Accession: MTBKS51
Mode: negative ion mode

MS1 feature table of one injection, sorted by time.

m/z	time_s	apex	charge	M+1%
505.322	427	4.8e0	-	-
124.893	427	3.0e0	-	-
174.882	427	7.7e0	-	-
1048.412	427	3.0e0	-	-
172.832	428	2.4e1	-	-
162.839	428	2.3e1	-	-
127.872	428	1.8e1	-	-
547.353	428	1.0e1	-	-
216.867	428	4.1e0	-	-
118.988	429	9.3e0	-	-
174.830	429	1.4e1	-	-
219.846	429	7.1e0	-	-
187.840	429	3.0e0	-	-
134.871	430	4.1e0	-	-
159.868	430	1.7e1	-	-
114.933	430	1.3e1	-	-
135.896	430	5.3e0	-	-
101.942	430	4.1e0	-	-
100.933	431	1.3e1	-	-
138.872	431	4.5e0	-	-
485.332	431	3.0e0	-	-
129.884	431	2.0e0	-	-
141.863	432	6.3e0	-	-
178.830	432	5.4e0	-	-
101.939	432	6.1e0	-	-
118.931	432	6.1e0	-	-
172.828	434	2.3e1	-	-
123.897	434	7.1e0	-	-
122.893	434	1.2e1	-	-
123.900	434	1.0e1	-	-
129.871	434	7.1e0	-	-
151.876	435	7.9e0	-	-
811.329	435	4.1e0	-	-
171.880	435	3.3e0	-	-
127.868	436	2.1e1	-	-
103.916	436	1.0e1	-	-
170.834	436	3.3e1	-	-
118.992	436	7.1e0	-	-
195.808	437	2.5e1	-	-
162.985	437	1.4e1	-	-
164.838	437	1.2e1	-	-
170.830	437	2.8e1	-	-
183.011	437	1.5e1	-	-
100.930	438	1.2e1	-	-
208.818	438	3.0e0	-	-
262.851	438	7.6e0	-	-
153.863	438	3.0e0	-	-
217.850	439	5.4e0	-	-
591.348	439	3.0e0	-	-
143.865	440	6.1e0	-	-
753.424	440	4.1e0	-	-
291.181	441	6.4e0	-	-
135.900	441	6.9e0	-	-
172.830	442	2.7e1	-	-
161.867	442	1.7e1	-	-
174.829	442	1.2e1	-	-
242.173	443	2.1e1	-	-
163.851	443	1.0e1	-	-
117.927	443	1.9e1	-	-
178.975	443	6.9e0	-	-
115.919	444	2.5e1	-	-
159.873	444	1.2e1	-	-
100.945	444	7.1e0	-	-
138.874	444	4.7e0	-	-
162.837	444	2.5e1	-	-
141.870	444	1.4e1	-	-
114.936	445	9.3e0	-	-
100.926	445	1.3e1	-	-
601.278	445	6.1e0	-	-
123.879	445	3.0e0	-	-
118.929	446	9.3e0	-	-
112.985	446	6.1e0	-	-
100.933	446	1.1e1	-	-
152.898	447	6.1e0	-	-
670.653	447	3.0e0	-	-
158.840	448	2.0e0	-	-
190.915	449	5.6e0	-	-
160.842	449	2.7e1	-	-
163.838	449	5.5e0	-	-
125.874	450	3.8e1	-	-
172.829	450	2.6e1	-	-
173.867	450	1.1e1	-	-
128.877	450	6.1e0	-	-
183.016	450	1.7e1	-	-
127.871	451	2.5e1	-	-
118.995	451	7.1e0	-	-
168.834	452	2.1e1	-	-
117.927	452	2.0e1	-	-
205.836	452	8.1e0	-	-
123.899	453	5.1e0	-	-
545.316	453	2.0e0	-	-
197.809	453	3.1e1	-	-
178.975	453	7.1e0	-	-
589.346	453	7.1e0	-	-
884.409	454	4.1e0	-	-
160.839	455	2.8e1	-	-
170.877	455	3.1e0	-	-
270.862	455	3.0e0	-	-
141.865	456	1.2e1	-	-
114.932	456	8.1e0	-	-
182.860	456	6.1e0	-	-
209.839	456	4.1e0	-	-
173.872	456	8.8e0	-	-
555.262	456	4.1e0	-	-
168.839	457	1.6e1	-	-
199.805	457	1.2e1	-	-
322.845	457	3.0e0	-	-
112.985	457	3.0e0	-	-
217.871	457	6.7e0	-	-
146.936	458	1.5e1	-	-
599.293	458	4.1e0	-	-
100.929	458	1.7e1	-	-
150.917	458	5.9e0	-	-
124.889	459	4.1e0	-	-
102.949	459	2.6e1	-	-
177.841	459	4.1e0	-	-
170.834	460	3.1e1	-	-
118.991	460	9.1e0	-	-
229.018	460	6.4e0	-	-
125.922	460	3.0e0	-	-
103.920	460	1.5e1	-	-
401.797	460	4.1e0	-	-
559.708	460	3.0e0	-	-
159.863	461	1.1e1	-	-
162.979	461	1.1e1	-	-
114.936	461	8.1e0	-	-
112.981	461	6.1e0	-	-
178.866	461	6.1e0	-	-
545.325	461	4.1e0	-	-
160.841	462	3.1e1	-	-
122.899	462	6.1e0	-	-
529.316	462	6.1e0	-	-
217.862	462	4.1e0	-	-
291.081	462	3.0e0	-	-
125.922	462	3.0e0	-	-
963.351	462	3.0e0	-	-
166.834	462	2.0e0	-	-
138.880	462	2.0e0	-	-
197.811	463	3.0e1	-	-
134.902	463	4.1e0	-	-
416.795	463	3.0e0	-	-
489.255	463	3.0e0	-	-
162.837	463	2.7e1	-	-
134.982	463	8.1e0	-	-
126.882	463	5.1e0	-	-
172.872	463	4.3e0	-	-
585.683	463	2.0e0	-	-
137.008	464	4.7e1	-	-
170.831	464	2.7e1	-	-
161.867	464	1.3e1	-	-
124.892	464	4.1e0	-	-
174.826	465	1.5e1	-	-
118.991	465	6.1e0	-	-
145.928	465	1.3e1	-	-
146.936	465	1.3e1	-	-
165.851	465	7.1e0	-	-
122.897	465	5.1e0	-	-
195.811	466	2.3e1	-	-
117.924	466	1.3e1	-	-
127.902	466	5.1e0	-	-
103.919	466	1.2e1	-	-
135.905	466	9.1e0	-	-
123.881	466	4.1e0	-	-
114.930	467	7.1e0	-	-
144.920	467	7.1e0	-	-
151.875	467	9.1e0	-	-
679.318	467	2.0e0	-	-
142.948	468	3.0e0	-	-
172.833	468	2.7e1	-	-
174.958	468	4.1e0	-	-
241.792	468	3.0e0	-	-
112.981	469	4.7e0	-	-
999.424	469	2.0e0	-	-
174.828	469	1.2e1	-	-
207.816	469	3.0e0	-	-
162.986	470	9.1e0	-	-
103.916	470	8.1e0	-	-
164.833	470	8.1e0	-	-
263.852	470	3.0e0	-	-
102.948	471	2.0e1	-	-
118.988	471	6.1e0	-	-
169.899	471	3.0e0	-	-
141.867	471	8.1e0	-	-
143.856	471	4.6e0	-	-
127.871	472	2.7e1	1	8
188.841	472	3.0e0	-	-
172.830	472	3.2e1	-	-
160.843	472	2.7e1	-	-
117.929	472	1.8e1	-	-
177.845	472	8.5e0	-	-
178.984	472	6.8e0	-	-
182.856	472	5.1e0	-	-
179.845	473	4.1e0	-	-
138.904	473	3.0e0	-	-
265.132	473	2.0e0	-	-
197.805	473	2.3e1	-	-
187.979	473	4.1e0	-	-
162.839	474	2.2e1	-	-
100.927	474	1.0e1	-	-
118.994	474	8.1e0	-	-
161.863	474	1.6e1	-	-
562.106	474	5.1e0	-	-
151.922	474	3.0e0	-	-
170.829	475	2.5e1	-	-
159.865	475	2.1e1	-	-
512.759	475	3.0e0	-	-
102.948	476	2.3e1	-	-
134.898	476	1.3e1	-	-
153.870	476	7.1e0	-	-
114.937	477	1.1e1	-	-
398.717	477	2.0e0	-	-
145.928	477	1.0e1	-	-
163.858	478	2.0e1	-	-
136.889	478	1.1e1	-	-
201.806	478	6.1e0	-	-
168.836	479	1.9e1	-	-
125.875	479	4.3e1	-	-
162.839	479	2.7e1	-	-
161.858	480	1.4e1	-	-
138.873	480	7.1e0	-	-
679.037	480	5.1e0	-	-
113.924	480	3.0e0	-	-
117.929	480	1.8e1	-	-
183.017	480	1.7e1	-	-
100.932	480	1.2e1	-	-
430.793	480	3.0e0	-	-
180.894	480	3.0e0	-	-
127.866	481	2.1e1	-	-
162.978	481	1.2e1	-	-
178.971	481	5.1e0	-	-
155.866	481	4.1e0	-	-
141.868	482	1.3e1	-	-
103.923	482	9.1e0	-	-
195.809	483	2.2e1	-	-
179.832	483	6.1e0	-	-
143.869	483	9.9e0	-	-
1600.298	483	2.0e0	-	-
125.874	484	3.3e1	-	-
160.839	484	2.7e1	-	-
543.318	484	2.0e0	-	-
134.985	484	1.0e1	-	-
534.096	484	7.1e0	-	-
342.803	484	3.0e0	-	-
105.932	484	2.0e0	-	-
115.919	485	3.0e1	-	-
127.871	485	2.5e1	-	-
197.809	485	2.5e1	-	-
100.928	485	1.6e1	-	-
174.829	485	1.2e1	-	-
137.008	486	4.6e1	-	-
201.810	486	3.1e0	-	-
160.843	486	2.6e1	-	-
562.099	486	1.7e1	-	-
229.017	486	5.4e0	-	-
535.107	486	3.7e0	-	-
225.803	486	3.0e0	-	-
172.830	487	2.3e1	-	-
141.876	487	7.1e0	-	-
126.871	487	3.0e0	-	-
162.981	487	1.5e1	-	-
146.934	487	1.1e1	-	-
101.943	487	5.1e0	-	-
161.862	488	1.9e1	-	-
168.838	488	1.8e1	-	-
174.878	488	7.6e0	-	-
163.849	488	9.1e0	-	-
152.899	488	4.1e0	-	-
804.476	488	2.0e0	-	-
134.890	489	1.3e1	-	-
122.907	489	3.0e0	-	-
471.095	489	2.0e0	-	-
168.834	489	2.1e1	-	-
286.779	489	3.0e0	-	-
159.866	490	1.5e1	-	-
134.989	490	7.3e0	-	-
103.921	490	1.4e1	-	-
112.986	490	4.1e0	-	-
502.693	490	2.0e0	-	-
593.009	490	2.0e0	-	-
127.937	491	4.1e0	-	-
369.768	491	3.0e0	-	-
145.866	491	3.0e0	-	-
102.951	492	1.9e1	-	-
125.926	492	7.1e0	-	-
153.868	493	5.5e0	-	-
195.810	493	2.5e1	-	-
114.935	494	1.3e1	-	-
117.924	494	1.7e1	-	-
122.895	494	1.3e1	-	-
178.976	494	7.1e0	-	-
127.867	495	3.0e1	-	-
208.816	495	4.4e0	-	-
1103.415	495	2.0e0	-	-
118.993	496	7.1e0	-	-
112.982	496	6.1e0	-	-
158.843	496	2.0e0	-	-
168.836	497	1.9e1	-	-
118.916	497	8.1e0	-	-
152.901	497	3.0e0	-	-
198.864	497	5.1e0	-	-
313.787	497	3.0e0	-	-
183.016	498	1.6e1	-	-
100.935	498	1.3e1	-	-
162.983	498	9.1e0	-	-
699.201	498	2.0e0	-	-
533.157	498	2.0e0	-	-
115.922	498	2.2e1	-	-
199.801	498	1.3e1	-	-
206.970	498	1.0e1	-	-
178.865	498	7.5e0	-	-
171.888	498	7.1e0	-	-
128.929	498	4.1e0	-	-
103.920	499	1.2e1	-	-
205.844	499	7.8e0	-	-
143.862	499	5.9e0	-	-
160.905	499	3.0e0	-	-
769.639	499	3.0e0	-	-
151.869	499	8.1e0	-	-
157.860	499	5.1e0	-	-
155.864	500	3.0e0	-	-
125.873	500	3.7e1	-	-
103.914	501	1.1e1	-	-
174.828	501	1.4e1	-	-
153.870	501	5.1e0	-	-
138.909	501	2.1e0	-	-
180.864	502	8.3e0	-	-
104.929	502	3.0e0	-	-
102.948	502	2.3e1	-	-
207.841	502	9.9e0	-	-
821.973	502	2.0e0	-	-
172.831	503	2.8e1	-	-
183.012	503	1.3e1	-	-
206.966	503	1.0e1	-	-
645.112	503	3.0e0	-	-
162.838	503	2.5e1	-	-
178.971	503	9.8e0	-	-
118.992	503	7.9e0	-	-
134.985	504	9.1e0	-	-
352.843	504	4.1e0	-	-
124.887	504	3.0e0	-	-
1123.337	504	2.0e0	-	-
112.994	505	4.1e0	-	-
147.896	505	3.0e0	-	-
160.840	505	3.3e1	-	-
123.878	505	5.4e0	-	-
123.902	505	4.1e0	-	-
485.261	505	3.5e0	-	-
144.915	505	3.0e0	-	-
159.867	506	1.6e1	-	-
161.867	506	1.6e1	-	-
223.021	506	8.1e0	-	-
107.906	506	2.0e0	-	-
122.893	506	7.8e0	-	-
137.006	507	4.6e1	-	-
125.923	507	7.1e0	-	-
168.987	507	4.9e0	-	-
278.853	507	3.0e0	-	-
178.979	507	5.1e0	-	-
307.781	507	2.0e0	-	-
164.840	508	1.3e1	-	-
157.863	508	7.1e0	-	-
271.854	508	2.0e0	-	-
107.906	508	2.0e0	-	-
173.869	509	9.1e0	-	-
198.804	509	3.0e0	-	-
174.834	509	1.5e1	-	-
136.907	509	8.1e0	-	-
324.764	509	6.1e0	-	-
118.988	510	1.0e1	-	-
207.938	510	4.1e0	-	-
119.909	510	3.0e0	-	-
312.754	510	2.0e0	-	-
161.917	510	3.0e0	-	-
142.870	510	3.0e0	-	-
115.920	511	2.9e1	-	-
148.900	511	7.1e0	-	-
199.808	512	1.6e1	-	-
145.931	512	9.1e0	-	-
178.865	512	8.1e0	-	-
138.870	512	4.1e0	-	-
162.981	512	1.2e1	-	-
125.930	512	5.2e0	-	-
125.875	513	3.2e1	-	-
102.947	513	2.8e1	-	-
181.845	513	3.0e0	-	-
1832.057	513	2.0e0	-	-
141.867	513	1.1e1	-	-
152.900	513	8.1e0	-	-
162.986	514	7.6e0	-	-
174.873	514	7.5e0	-	-
127.869	515	2.7e1	-	-
207.836	515	9.9e0	-	-
159.870	515	2.0e1	-	-
117.931	515	1.3e1	-	-
429.815	515	3.0e0	-	-
174.828	516	1.4e1	-	-
101.938	516	7.0e0	-	-
128.925	516	2.0e0	-	-
140.876	516	2.0e0	-	-
162.840	516	3.6e1	-	-
